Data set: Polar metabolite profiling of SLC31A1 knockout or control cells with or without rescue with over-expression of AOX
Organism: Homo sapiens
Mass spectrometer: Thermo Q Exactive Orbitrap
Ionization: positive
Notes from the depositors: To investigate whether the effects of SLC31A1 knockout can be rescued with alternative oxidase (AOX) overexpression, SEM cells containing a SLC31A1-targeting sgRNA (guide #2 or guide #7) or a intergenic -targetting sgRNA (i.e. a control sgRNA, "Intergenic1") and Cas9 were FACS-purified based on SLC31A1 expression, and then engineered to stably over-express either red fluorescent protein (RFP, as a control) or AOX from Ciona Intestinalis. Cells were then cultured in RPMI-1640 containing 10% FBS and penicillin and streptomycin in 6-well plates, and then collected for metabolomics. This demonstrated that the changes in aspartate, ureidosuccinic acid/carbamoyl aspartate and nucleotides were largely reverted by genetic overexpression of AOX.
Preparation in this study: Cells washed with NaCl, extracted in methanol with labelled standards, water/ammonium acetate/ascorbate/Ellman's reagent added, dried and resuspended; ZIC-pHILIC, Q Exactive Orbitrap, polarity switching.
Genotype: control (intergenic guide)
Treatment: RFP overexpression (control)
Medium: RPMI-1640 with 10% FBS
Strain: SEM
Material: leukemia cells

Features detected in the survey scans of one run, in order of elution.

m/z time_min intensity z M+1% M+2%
175.181 11.00 3.5e4 - - -
464.138 11.00 3.2e4 - - -
721.503 11.00 3.1e4 - - -
429.062 11.00 2.6e4 - - -
375.113 11.03 8.0e4 - - -
319.113 11.03 7.2e4 - - -
503.102 11.03 6.0e4 - - -
360.053 11.03 3.6e4 - - -
268.967 11.03 3.4e4 - - -
172.061 11.03 3.1e4 - - -
343.105 11.03 2.6e4 - - -
475.068 11.06 2.0e5 1 20 -
435.075 11.06 1.2e5 - - -
229.046 11.06 1.1e5 - - -
452.103 11.06 8.3e4 - - -
375.052 11.06 7.0e4 - - -
498.145 11.06 6.7e4 - - -
744.079 11.06 5.3e4 - - -
491.044 11.06 4.3e4 - - -
198.149 11.06 2.6e4 - - -
243.050 11.08 2.4e5 - - -
381.042 11.08 2.1e5 - - -
350.155 11.08 1.6e5 - - -
388.144 11.08 1.6e5 - - -
325.076 11.08 1.6e5 - - -
381.102 11.08 7.3e4 - - -
330.081 11.08 7.0e4 - - -
417.064 11.08 5.4e4 - - -
355.097 11.08 5.4e4 - - -
287.087 11.08 5.1e4 - - -
463.089 11.08 4.9e4 - - -
329.048 11.08 4.8e4 - - -
457.058 11.08 3.7e4 - - -
153.018 11.08 3.6e4 - - -
382.096 11.08 3.2e4 - - -
253.034 11.08 3.1e4 - - -
252.993 11.11 1.7e5 - - -
343.053 11.11 7.0e4 - - -
363.150 11.11 4.5e4 - - -
431.102 11.11 4.4e4 - - -
386.092 11.11 3.6e4 - - -
265.055 11.13 6.7e4 - - -
112.050 11.13 6.0e4 - - -
333.086 11.13 3.6e4 - - -
160.133 11.13 2.6e4 - - -
404.080 11.16 3.3e4 - - -
266.134 11.16 2.8e4 - - -
426.007 11.18 2.7e5 - - -
181.009 11.18 1.7e5 - - -
353.087 11.18 6.2e4 - - -
409.076 11.18 4.0e4 - - -
532.131 11.18 3.2e4 - - -
196.982 11.18 3.1e4 - - -
398.071 11.18 2.8e4 - - -
330.029 11.21 8.6e4 - - -
288.071 11.21 8.2e4 - - -
412.107 11.21 7.9e4 - - -
460.129 11.21 5.7e4 - - -
394.095 11.21 4.8e4 - - -
410.091 11.21 3.8e4 - - -
323.060 11.21 3.5e4 - - -
154.050 11.21 2.7e4 - - -
354.083 11.23 2.7e5 - - -
449.103 11.23 6.3e4 - - -
542.116 11.23 3.6e4 - - -
560.123 11.23 3.1e4 - - -
143.040 11.23 2.7e4 - - -
359.038 11.26 8.6e4 - - -
445.110 11.26 3.2e4 - - -
202.119 11.26 3.1e4 - - -
346.087 11.29 1.1e5 - - -
434.091 11.29 5.3e4 - - -
377.082 11.29 3.8e4 - - -
496.111 11.29 3.7e4 - - -
746.095 11.31 1.9e5 1 23 -
160.076 11.31 9.3e4 - - -
645.128 11.31 8.2e4 - - -
521.113 11.31 6.4e4 - - -
303.032 11.31 5.4e4 - - -
427.097 11.31 4.7e4 - - -
216.050 11.31 3.8e4 - - -
505.119 11.31 3.7e4 - - -
189.040 11.31 2.9e4 - - -
355.086 11.31 2.8e4 - - -
383.092 11.34 1.4e5 - - -
493.080 11.34 7.2e4 - - -
291.032 11.34 6.8e4 - - -
444.077 11.34 5.6e4 - - -
175.144 11.34 5.2e4 - - -
467.114 11.34 4.9e4 - - -
422.091 11.34 4.8e4 - - -
374.091 11.34 4.5e4 - - -
465.085 11.34 4.1e4 - - -
267.119 11.34 3.4e4 - - -
335.071 11.34 3.0e4 - - -
395.080 11.34 3.0e4 - - -
510.145 11.34 2.9e4 - - -
472.129 11.36 3.0e5 - - -
507.097 11.36 1.6e5 1 22 -
247.045 11.36 1.3e5 - - -
348.075 11.36 1.0e5 - - -
211.019 11.36 8.9e4 - - -
225.072 11.36 4.7e4 - - -
386.080 11.36 4.5e4 - - -
425.092 11.36 4.3e4 - - -
988.310 11.36 4.1e4 - - -
512.124 11.36 3.2e4 - - -
443.080 11.36 2.9e4 - - -
242.642 11.39 2.7e5 2 31 -
477.084 11.39 2.5e5 1 23 -
328.087 11.39 1.3e5 - - -
445.096 11.39 8.7e4 - - -
349.075 11.39 8.1e4 - - -
484.276 11.39 6.1e4 - - -
171.029 11.39 5.6e4 - - -
706.507 11.39 5.5e4 - - -
282.082 11.39 4.6e4 - - -
462.055 11.39 4.3e4 - - -
493.059 11.39 3.5e4 - - -
229.034 11.39 3.5e4 - - -
386.128 11.39 2.7e4 - - -
383.060 11.39 2.6e4 - - -
172.061 11.39 2.5e4 - - -
231.097 11.41 2.1e5 - - -
443.051 11.41 1.5e5 1 27 -
706.078 11.41 8.9e4 - - -
617.944 11.41 8.3e4 - - -
465.032 11.41 7.9e4 - - -
618.320 11.41 7.7e4 - - -
230.114 11.41 7.1e4 - - -
618.194 11.41 7.0e4 - - -
706.364 11.41 6.8e4 - - -
165.051 11.41 6.4e4 - - -
238.038 11.41 6.0e4 - - -
193.009 11.41 5.2e4 - - -
302.098 11.41 5.0e4 - - -
129.066 11.41 3.2e4 - - -
740.006 11.41 3.2e4 - - -
113.071 11.41 2.9e4 - - -
123.040 11.44 2.5e5 - - -
236.052 11.44 1.3e5 - - -
618.069 11.44 9.2e4 - - -
117.114 11.44 6.8e4 - - -
156.991 11.44 6.7e4 - - -
486.125 11.44 6.5e4 - - -
988.108 11.44 5.1e4 - - -
207.109 11.44 5.1e4 - - -
823.592 11.44 5.0e4 - - -
270.002 11.44 5.0e4 - - -
254.062 11.44 4.9e4 - - -
323.045 11.44 4.5e4 - - -
315.067 11.44 4.1e4 - - -
460.077 11.44 4.0e4 - - -
310.112 11.44 3.3e4 - - -
128.071 11.44 3.2e4 - - -
126.055 11.44 3.1e4 - - -
168.066 11.44 3.1e4 - - -
311.179 11.44 3.0e4 - - -
487.028 11.44 3.0e4 - - -
153.066 11.44 2.7e4 - - -
356.118 11.44 2.7e4 - - -
168.123 11.44 2.6e4 - - -
247.056 11.46 2.4e5 1 11 -
195.025 11.46 1.8e5 - - -
213.036 11.46 5.7e4 - - -
125.038 11.46 4.3e4 - - -
286.055 11.46 4.1e4 - - -
228.975 11.46 3.9e4 - - -
485.090 11.46 3.8e4 - - -
198.017 11.46 3.7e4 - - -
500.161 11.46 3.5e4 - - -
382.133 11.46 2.8e4 - - -
139.988 11.46 2.6e4 - - -
410.072 11.49 1.3e5 - - -
388.047 11.49 9.1e4 - - -
255.009 11.49 8.7e4 - - -
289.066 11.49 4.4e4 - - -
172.097 11.49 3.0e4 - - -
82.014 11.49 2.9e4 - - -
156.138 11.49 2.4e4 - - -
174.998 11.52 1.1e5 - - -
445.977 11.52 2.4e4 - - -
428.082 11.54 2.7e5 1 13 -
705.934 11.54 6.6e4 - - -
617.818 11.54 5.4e4 - - -
433.038 11.54 5.0e4 - - -
116.107 11.54 2.8e4 - - -
149.117 11.54 2.3e4 - - -
203.150 11.57 2.2e5 - - -
359.059 11.57 1.2e5 - - -
427.086 11.57 7.3e4 - - -
590.088 11.57 6.7e4 - - -
404.117 11.57 4.6e4 - - -
344.058 11.57 3.4e4 - - -
376.086 11.59 1.4e5 - - -
180.087 11.59 1.3e5 - - -
454.096 11.59 1.2e5 - - -
449.090 11.59 1.1e5 - - -
495.095 11.59 9.0e4 - - -
706.221 11.59 8.9e4 - - -
